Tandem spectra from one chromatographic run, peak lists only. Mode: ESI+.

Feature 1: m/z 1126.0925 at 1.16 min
  118.058  4
  145.082  10
  146.058  22
  147.058  4
  159.088  7
  160.925  4
  188.069  100
  189.072  12
  205.096  97
  206.100  14
  207.096  5
  450.951  4
  535.021  4
  566.959  3
  600.127  4
  636.028  4
  677.966  6
  714.084  5
  783.796  5
  789.990  12
  821.533  5
  823.067  4
  878.458  4
  922.007  57
  923.014  8
  924.019  6
  933.586  4
  1005.055  4

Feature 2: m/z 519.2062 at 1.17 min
  115.055  4
  117.064  7
  117.849  4
  119.066  4
  130.061  4
  132.083  8
  144.077  9
  146.060  35
  147.060  6
  159.092  6
  163.071  4
  188.069  66
  189.075  16
  205.096  100
  206.100  12
  207.106  4
  229.054  4
  233.085  4
  282.020  4
  336.729  4
  338.108  4
  351.891  4
  362.123  4
  498.495  10
  498.984  4
  507.480  4
  508.000  5
  510.016  5

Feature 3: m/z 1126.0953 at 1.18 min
  118.062  6
  132.079  6
  144.080  14
  146.058  22
  147.058  8
  160.072  8
  160.099  8
  170.056  11
  188.068  100
  189.071  16
  190.077  12
  205.096  96
  206.097  21
  227.078  6
  228.089  6
  309.132  6
  425.044  7
  469.069  8
  565.960  8
  677.977  5
  708.950  6
  789.991  8
  791.854  9
  858.059  7
  903.357  6
  922.014  64
  923.009  18
  924.039  5

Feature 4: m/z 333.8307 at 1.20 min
  105.033  15
  105.067  3
  129.102  3
  146.052  4
  148.942  4
  149.059  100
  150.061  15
  157.079  4
  171.069  4
  175.111  4
  185.130  3
  188.070  4
  190.066  3
  200.045  3
  205.092  4
  224.021  4
  261.057  3
  262.143  5
  290.026  4
  314.215  3
  315.051  4
  315.120  11
  317.126  4
  321.673  4
  327.710  3
  327.830  5

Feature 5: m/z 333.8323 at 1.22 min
  105.032  13
  105.075  4
  146.057  3
  149.058  100
  150.062  18
  151.063  7
  151.092  3
  159.114  4
  161.023  3
  181.035  4
  189.040  4
  203.003  3
  205.095  3
  217.083  4
  236.938  3
  237.058  4
  244.809  4
  252.136  3
  285.161  4
  293.279  3
  314.335  4
  315.126  9
  316.108  5
  322.916  4
  327.829  5

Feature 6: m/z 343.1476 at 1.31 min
  105.032  48
  106.036  9
  163.075  100
  164.075  16
  165.083  4
  183.139  4
  188.065  4
  246.058  3
  253.097  4
  305.066  4
  321.945  4
  325.031  4

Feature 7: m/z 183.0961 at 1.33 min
  95.084  7
  95.972  7
  96.999  7
  97.066  6
  97.935  7
  97.969  7
  101.964  8
  107.087  5
  121.097  7
  123.079  8
  124.047  9
  137.021  5
  141.057  9
  141.957  19
  143.955  14
  146.978  8
  148.986  7
  149.059  7
  153.051  7
  155.073  7
  156.069  7
  159.964  17
  160.016  9
  170.021  8
  181.084  15
  181.116  6
  183.098  100

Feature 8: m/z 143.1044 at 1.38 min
  91.030  6
  97.064  5
  97.098  31
  107.084  54
  108.087  9
  108.960  5
  109.039  7
  109.060  6
  111.033  5
  112.087  5
  113.093  6
  113.960  6
  118.046  10
  120.045  5
  122.020  5
  123.044  6
  125.094  100
  126.099  25
  127.052  12
  127.106  6
  128.053  5
  132.039  7
  136.058  7
  139.008  5
  143.105  80

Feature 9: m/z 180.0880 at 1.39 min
  93.124  24
  93.955  27
  99.968  25
  100.038  30
  105.032  25
  106.035  29
  108.993  26
  111.012  27
  114.032  29
  119.019  27
  125.094  67
  139.994  26
  141.959  26
  143.106  100
  144.055  32
  155.038  27
  156.029  24
  162.006  29
  162.076  39
  163.129  31
  163.938  30
  163.994  36
  171.083  75
  173.060  26
  175.059  27
  177.976  29
  178.092  48
  180.088  64

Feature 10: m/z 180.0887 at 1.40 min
  91.056  18
  96.952  18
  97.968  15
  106.027  28
  109.101  15
  115.976  18
  118.045  15
  118.941  18
  125.099  18
  135.050  52
  141.963  15
  142.062  16
  143.104  89
  145.013  15
  150.060  19
  155.035  18
  155.067  15
  159.026  18
  159.084  18
  160.114  15
  162.077  16
  163.038  17
  171.082  55
  171.187  15
  172.088  18
  173.049  15
  178.092  17
  180.087  100

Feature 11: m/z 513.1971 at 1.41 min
  135.114  8
  143.109  7
  148.989  7
  155.995  8
  167.003  8
  180.090  8
  185.011  15
  192.979  17
  197.053  8
  199.058  15
  210.987  18
  217.071  11
  247.012  8
  251.030  7
  256.044  9
  283.130  8
  321.107  8
  337.097  8
  353.088  100
  354.088  12
  359.182  7
  362.116  9
  369.080  11
  371.100  27
  372.104  8
  394.147  10
  433.166  7
  513.202  8

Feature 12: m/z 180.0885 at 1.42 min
  97.969  7
  100.957  8
  105.032  7
  107.022  8
  107.078  10
  111.008  7
  118.045  7
  125.096  21
  135.053  11
  141.087  7
  141.958  17
  143.106  62
  144.050  11
  144.113  14
  153.088  7
  158.979  8
  159.083  17
  162.077  16
  163.045  8
  165.086  7
  168.093  9
  170.060  8
  170.081  8
  171.084  99
  172.085  9
  177.053  9
  178.052  8
  180.088  100

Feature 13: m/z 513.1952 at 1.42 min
  93.002  8
  129.014  8
  137.018  9
  148.034  9
  148.989  24
  159.035  8
  167.000  8
  181.054  13
  182.057  8
  185.017  10
  192.981  8
  199.063  26
  200.076  8
  203.020  8
  208.984  8
  210.989  21
  212.068  8
  217.069  22
  257.241  8
  291.095  8
  326.998  8
  351.074  8
  353.089  100
  354.097  9
  360.166  12
  369.086  8
  371.097  32
  375.182  9

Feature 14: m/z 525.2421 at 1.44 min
  105.032  6
  127.009  5
  143.111  6
  150.985  4
  153.004  6
  155.992  4
  176.028  6
  186.876  5
  199.059  6
  208.944  9
  260.983  4
  268.084  4
  312.241  4
  337.101  11
  338.108  7
  339.119  8
  341.124  4
  349.066  4
  351.051  4
  357.148  5
  365.133  100
  366.138  23
  367.144  10
  372.986  5
  415.089  4
  431.103  4
  438.074  4
  445.706  4

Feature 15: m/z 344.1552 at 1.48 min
  100.131  7
  105.032  72
  106.038  10
  107.041  5
  111.114  6
  161.134  6
  163.074  100
  164.077  15
  183.055  9
  183.098  46
  184.099  10
  185.111  6
  203.085  7
  209.064  5
  241.934  5
  252.051  6
  294.066  5
  302.222  6
  305.153  7

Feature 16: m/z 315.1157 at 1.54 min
  105.033  29
  106.036  7
  132.048  4
  132.099  4
  141.019  5
  149.059  100
  150.060  18
  151.058  7
  169.084  5
  175.936  4
  177.089  12
  178.097  5
  179.106  4
  183.095  4
  183.992  5
  201.047  5
  209.119  4
  223.043  4
  223.141  5
  242.191  4
  247.045  5
  252.029  4
  258.985  4
  265.175  5
  290.083  4
  295.079  4
  297.128  5
  313.158  9

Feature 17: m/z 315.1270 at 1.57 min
  105.032  29
  106.036  10
  107.041  3
  148.961  4
  149.058  100
  150.062  17
  177.088  12
  180.915  3
  197.017  4
  197.081  4
  201.076  4
  204.061  4
  218.009  4
  227.015  4
  241.106  6
  248.093  5
  255.090  3
  256.079  4
  265.087  4
  300.055  3
  313.158  10

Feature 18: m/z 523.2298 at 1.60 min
  107.014  6
  151.016  6
  202.986  6
  211.960  5
  221.138  6
  240.054  6
  320.918  6
  337.102  19
  347.022  6
  361.239  6
  365.133  100
  366.140  19
  367.140  8
  367.234  6
  370.081  6
  370.965  6
  414.061  6
  421.147  5
  498.501  8
  498.997  7

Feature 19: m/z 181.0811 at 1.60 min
  94.063  6
  95.049  6
  97.967  11
  110.059  7
  113.960  19
  115.011  7
  118.948  8
  119.050  6
  121.064  15
  122.047  7
  123.045  8
  124.045  6
  125.060  6
  141.958  15
  143.033  8
  145.956  6
  147.043  6
  149.056  8
  151.058  7
  151.107  6
  159.967  7
  161.066  7
  165.088  10
  171.088  6
  175.027  6
  179.068  9
  179.105  12
  181.082  100

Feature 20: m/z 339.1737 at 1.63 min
  105.030  7
  125.096  4
  132.099  4
  150.979  3
  163.075  6
  165.083  4
  181.082  25
  182.085  8
  183.097  6
  184.103  5
  211.197  3
  228.077  5
  231.861  3
  232.043  4
  233.077  4
  247.123  4
  257.092  4
  261.025  4
  263.081  4
  279.196  4
  337.103  100

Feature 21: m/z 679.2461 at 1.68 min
  240.853  4
  337.104  53
  338.108  14
  339.108  6
  365.134  100
  366.137  27
  367.180  4
  383.095  4

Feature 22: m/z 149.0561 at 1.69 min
  95.090  8
  97.992  6
  105.032  24
  106.035  7
  117.036  14
  118.052  8
  118.948  7
  126.962  7
  128.944  8
  130.963  6
  133.069  9
  139.050  9
  139.078  8
  149.058  100

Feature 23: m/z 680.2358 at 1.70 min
  169.019  4
  237.925  4
  311.107  4
  335.189  4
  336.110  4
  337.103  66
  338.105  19
  352.880  4
  363.100  3
  365.035  4
  365.134  100
  366.138  15
  367.141  4
  368.145  3
  382.115  4
  383.087  4
  411.117  5
  427.071  3
  436.046  4
  454.043  4
  479.560  4
  488.998  3
  496.004  4
  509.605  4
  517.097  3
  539.293  4
  561.494  4
  579.027  4

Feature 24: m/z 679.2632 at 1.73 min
  110.073  4
  134.991  4
  164.983  4
  173.934  3
  193.036  5
  194.966  4
  257.101  4
  261.015  4
  273.005  3
  327.217  4
  330.050  5
  337.104  67
  338.109  10
  339.171  3
  365.134  100
  366.137  23
  366.187  4
  367.136  6
  373.006  5
  431.070  4
  437.122  4
  484.326  4
  507.055  4
  523.118  4
  557.638  4
  598.818  4
  652.474  3
  677.544  4

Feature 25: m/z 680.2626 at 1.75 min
  110.978  4
  129.104  4
  184.111  4
  197.025  5
  262.015  4
  271.015  4
  299.312  4
  313.158  4
  337.104  67
  338.105  28
  365.133  100
  366.136  25
  367.145  6
  368.160  4
  383.087  4
  397.157  4
  401.137  4
  465.244  4
  535.928  4
  669.243  4

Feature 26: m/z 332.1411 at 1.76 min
  105.032  43
  106.035  9
  149.059  100
  150.062  23
  151.066  6
  153.051  5
  159.102  6
  169.048  6
  214.032  6
  219.106  5
  220.081  5
  243.021  5
  267.095  5
  280.130  6
  295.072  5
  302.976  5
  324.182  6

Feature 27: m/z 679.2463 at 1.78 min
  105.032  3
  155.990  3
  213.050  3
  219.017  4
  329.180  3
  337.103  53
  338.108  10
  365.134  100
  365.240  4
  366.138  29
  367.144  8
  381.097  4
  439.091  4
  469.095  3
  483.015  3
  501.038  4
  657.700  5

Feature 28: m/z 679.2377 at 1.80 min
  105.038  3
  147.978  4
  163.073  3
  177.087  4
  201.031  3
  249.043  3
  271.021  4
  294.093  3
  303.087  4
  335.144  3
  335.184  3
  337.103  56
  337.166  3
  337.237  3
  338.107  14
  351.127  4
  365.134  100
  366.133  33
  367.135  6
  380.228  4
  385.242  3
  401.101  3
  438.191  4
  519.138  4
  521.573  4
  601.516  4
  651.560  4
  677.503  5

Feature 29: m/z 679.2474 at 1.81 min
  223.994  5
  235.057  4
  271.048  4
  311.033  4
  320.014  5
  326.078  4
  337.103  62
  337.664  5
  338.040  5
  338.108  20
  342.044  5
  347.015  4
  353.934  4
  365.134  100
  366.138  30
  367.142  8
  380.104  4
  405.953  6
  427.211  5
  428.124  5
  471.898  5
  472.900  4
  503.136  6
  571.512  5
  579.960  5
  621.303  5
  660.988  5
  667.809  5

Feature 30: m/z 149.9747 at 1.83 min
  86.017  6
  96.083  6
  96.120  6
  104.937  6
  104.960  6
  105.032  68
  107.043  6
  114.064  5
  116.961  6
  117.036  5
  118.047  7
  124.990  7
  127.048  7
  128.020  5
  129.027  7
  130.014  5
  130.997  6
  131.930  6
  132.000  11
  133.000  7
  133.023  6
  133.101  5
  134.955  6
  135.047  5
  137.035  9
  138.022  7
  148.048  5
  149.976  100

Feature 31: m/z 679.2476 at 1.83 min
  119.056  5
  130.052  3
  156.079  4
  183.112  5
  204.829  4
  223.120  5
  270.044  3
  273.015  3
  274.990  3
  281.079  4
  301.069  3
  337.105  72
  338.110  15
  338.176  4
  339.107  3
  365.135  100
  366.139  30
  367.104  3
  367.137  8
  453.132  4
  458.238  4
  497.116  3
  508.130  3
  535.141  3
  553.219  4
  598.594  5

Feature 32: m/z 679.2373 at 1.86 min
  110.071  5
  199.121  4
  236.067  4
  246.093  4
  250.088  5
  254.037  5
  276.122  4
  281.973  6
  303.076  4
  306.095  4
  337.105  49
  338.110  19
  365.133  100
  366.136  16
  367.243  4
  379.945  4
  395.028  4
  396.080  4
  418.515  4
  433.517  4
  434.089  4
  447.887  4
  469.754  4
  578.051  5
  609.883  4
  616.278  4
  651.539  4
  662.245  5

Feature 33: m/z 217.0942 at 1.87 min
  98.055  6
  98.977  8
  101.027  6
  105.031  14
  109.066  7
  114.966  6
  115.051  6
  116.046  7
  117.069  7
  121.097  7
  126.059  6
  127.056  7
  143.072  11
  144.079  100
  145.080  18
  151.071  7
  154.096  12
  160.992  9
  163.083  7
  167.104  15
  171.087  11
  173.104  9
  178.999  9
  179.066  6
  179.106  8
  181.083  11
  201.076  7
  217.098  29

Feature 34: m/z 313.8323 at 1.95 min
  105.032  24
  106.031  4
  128.103  3
  146.961  3
  149.059  100
  150.063  6
  159.069  4
  178.097  5
  216.118  5
  218.015  4
  260.142  3
  263.160  3
  267.075  3
  271.005  3
  280.154  3
  282.094  3
  295.154  4
  311.268  3
  312.200  3

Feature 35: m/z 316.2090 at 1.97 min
  99.040  5
  101.067  7
  105.000  6
  105.032  33
  106.033  12
  124.047  6
  129.109  6
  137.008  7
  146.059  6
  149.058  100
  150.061  24
  163.149  8
  171.000  7
  171.105  7
  176.091  6
  177.089  6
  182.064  7
  199.179  7
  216.118  7
  219.097  6
  225.073  7
  240.058  7
  258.116  7
  259.030  8
  270.099  6
  289.163  7
  295.042  7
  316.213  37

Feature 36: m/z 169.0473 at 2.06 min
  91.050  2
  93.033  3
  95.047  2
  98.953  3
  109.027  20
  109.066  5
  110.032  3
  111.006  11
  112.013  2
  119.095  2
  124.023  3
  125.059  5
  126.029  7
  126.057  3
  127.072  2
  127.948  2
  134.071  2
  136.042  2
  141.053  70
  142.055  8
  144.100  2
  146.021  3
  148.012  2
  151.036  5
  156.049  2
  161.036  2
  169.049  100

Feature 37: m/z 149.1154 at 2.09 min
  95.084  8
  99.082  7
  105.031  100
  105.069  8
  106.039  7
  110.972  9
  115.036  7
  116.028  7
  117.089  22
  118.093  9
  124.992  7
  125.033  9
  130.006  15
  131.104  13
  138.044  9
  139.062  9
  142.999  7
  147.056  7
  149.115  15

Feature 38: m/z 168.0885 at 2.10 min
  96.993  2
  103.048  3
  109.029  3
  111.006  4
  112.045  6
  113.045  2
  117.090  12
  118.090  2
  121.045  2
  123.043  3
  124.089  2
  125.981  2
  126.029  3
  131.104  7
  132.108  7
  134.032  2
  141.054  5
  147.030  9
  147.065  3
  148.070  3
  149.115  65
  150.120  8
  151.036  3
  153.093  2
  159.088  2
  161.033  2
  166.140  3
  168.089  100

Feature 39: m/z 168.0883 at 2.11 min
  109.099  3
  110.044  4
  111.006  6
  111.079  4
  112.045  4
  117.089  13
  119.091  3
  121.049  7
  122.034  5
  123.042  5
  127.030  3
  129.016  3
  131.106  20
  132.062  4
  139.061  4
  141.059  3
  143.064  4
  148.072  4
  149.042  3
  149.115  70
  150.121  19
  150.811  3
  151.041  4
  151.072  4
  153.091  6
  166.058  3
  166.119  3
  168.089  100

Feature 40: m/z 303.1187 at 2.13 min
  94.040  12
  121.067  3
  122.035  10
  135.037  3
  137.058  100
  138.062  6
  139.059  3
  147.031  3
  151.041  5
  154.072  3
  171.096  3
  179.090  3
  186.088  4
  186.126  4
  189.043  3
  206.040  4
  209.061  3
  213.050  3
  239.024  4
  241.041  3
  241.086  8
  243.126  3
  257.085  4
  273.106  8
  274.113  3
  285.272  4
  288.150  3
  289.065  3

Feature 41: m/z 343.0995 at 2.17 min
  97.026  4
  99.042  4
  105.032  38
  110.032  4
  123.041  4
  125.064  4
  134.055  4
  153.052  8
  154.059  5
  156.034  4
  163.075  100
  164.079  6
  181.047  21
  184.073  9
  185.080  28
  200.138  4
  201.122  7
  236.064  4
  255.075  4
  265.007  4
  268.067  4
  279.053  4
  283.163  4
  297.118  5
  323.130  4
  341.155  5
  341.187  7
  341.269  4

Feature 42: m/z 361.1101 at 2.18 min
  105.032  31
  106.034  6
  109.105  8
  123.006  6
  133.085  8
  138.034  7
  140.048  12
  153.053  7
  163.074  100
  164.077  17
  171.057  7
  181.047  49
  183.054  7
  185.079  17
  191.071  7
  208.100  12
  209.104  9
  211.055  7
  213.082  8
  214.111  7
  223.073  7
  268.071  7
  272.095  7
  277.069  8
  318.192  7
  319.040  8
  325.086  10
  343.104  10

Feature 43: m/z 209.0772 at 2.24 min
  105.030  31
  108.107  8
  123.079  9
  125.056  8
  131.084  8
  133.028  7
  135.043  7
  136.021  7
  145.064  8
  147.007  9
  149.056  23
  163.038  15
  163.099  9
  166.059  14
  167.068  8
  170.101  9
  178.063  33
  179.065  11
  180.920  9
  181.084  9
  184.117  8
  190.061  9
  191.033  9
  193.048  11
  194.055  45
  195.064  14
  207.087  9
  209.077  100

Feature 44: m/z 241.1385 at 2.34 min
  92.053  7
  107.084  9
  123.082  9
  129.067  8
  132.099  22
  133.098  9
  144.103  8
  145.044  9
  148.077  7
  151.036  8
  151.075  8
  155.102  8
  163.072  22
  165.090  15
  169.089  7
  179.104  8
  183.036  7
  183.104  9
  197.128  26
  198.128  18
  199.020  7
  207.100  7
  223.149  7
  224.152  7
  232.164  8
  239.091  8
  239.129  8
  241.140  100

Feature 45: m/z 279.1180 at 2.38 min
  103.054  10
  104.061  11
  109.024  10
  120.080  57
  124.996  9
  128.065  11
  132.099  17
  150.053  14
  175.151  11
  184.071  9
  189.089  12
  191.156  12
  195.018  9
  202.038  10
  211.058  9
  216.146  10
  221.082  14
  231.023  10
  238.090  9
  239.024  10
  241.009  17
  246.121  9
  262.137  9
  263.080  9
  264.089  10
  269.123  11
  277.102  9
  279.119  100

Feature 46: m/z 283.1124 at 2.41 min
  105.066  5
  107.086  7
  107.993  5
  125.096  6
  127.038  5
  142.166  5
  149.063  6
  149.092  5
  156.121  6
  191.065  5
  191.101  5
  196.055  5
  204.050  5
  209.113  5
  211.093  8
  213.166  7
  235.063  6
  239.067  6
  243.036  7
  244.175  6
  255.038  5
  264.156  5
  265.143  16
  267.186  7
  268.082  14
  275.069  7
  281.133  28
  283.113  100

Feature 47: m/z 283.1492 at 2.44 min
  105.032  5
  116.060  3
  121.086  3
  135.042  3
  151.047  3
  158.107  3
  163.152  5
  167.109  3
  169.032  4
  180.108  3
  183.095  3
  186.083  3
  196.181  3
  209.059  4
  210.075  3
  212.101  5
  223.134  4
  228.080  4
  231.108  3
  242.080  3
  259.085  3
  265.143  13
  265.177  5
  266.143  3
  268.074  3
  281.053  3
  281.134  14
  283.150  100

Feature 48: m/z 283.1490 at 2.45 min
  93.071  3
  94.073  3
  98.973  3
  99.043  3
  103.077  3
  105.033  3
  109.064  3
  121.027  3
  128.984  3
  135.081  3
  135.116  3
  136.081  3
  153.086  3
  153.130  3
  154.047  3
  159.076  6
  168.149  3
  201.130  3
  203.065  3
  209.087  4
  221.147  3
  242.084  3
  251.079  8
  254.992  3
  260.088  3
  265.138  14
  281.137  18
  283.150  100

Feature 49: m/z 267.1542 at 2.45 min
  109.066  12
  111.042  14
  119.076  12
  133.100  8
  135.079  13
  141.072  16
  143.088  10
  144.052  12
  153.066  11
  155.048  10
  157.062  12
  158.070  12
  161.092  13
  165.087  11
  169.068  8
  172.088  12
  179.011  8
  187.073  13
  187.110  11
  188.113  15
  189.092  20
  193.084  18
  211.108  12
  247.134  27
  249.113  41
  265.107  14
  265.140  53
  267.153  100

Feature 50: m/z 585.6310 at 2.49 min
  111.077  7
  129.097  14
  187.104  9
  203.067  7
  213.021  6
  217.080  10
  221.074  10
  270.135  6
  273.101  9
  283.149  12
  285.171  6
  285.194  8
  287.138  6
  315.201  8
  325.204  8
  337.103  15
  352.155  7
  358.136  7
  365.132  6
  383.076  8
  411.496  6
  480.237  8
  491.776  8
  539.179  7
  541.859  8
  579.286  8
  579.954  7
  585.633  100

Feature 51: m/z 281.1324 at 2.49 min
  92.061  8
  105.030  8
  119.082  10
  123.081  7
  124.054  10
  134.099  8
  147.039  7
  168.087  10
  171.124  8
  173.057  8
  183.096  8
  195.002  8
  198.006  10
  200.054  9
  201.031  8
  211.070  8
  221.076  10
  221.132  8
  223.114  8
  223.230  9
  224.095  8
  225.115  12
  243.052  8
  247.029  8
  247.126  8
  265.135  23
  279.112  17
  281.134  100

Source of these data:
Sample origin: Homo sapiens
Instrument: maXis
Preparation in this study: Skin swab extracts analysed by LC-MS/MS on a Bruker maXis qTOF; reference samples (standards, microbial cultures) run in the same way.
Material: skin swab
Study: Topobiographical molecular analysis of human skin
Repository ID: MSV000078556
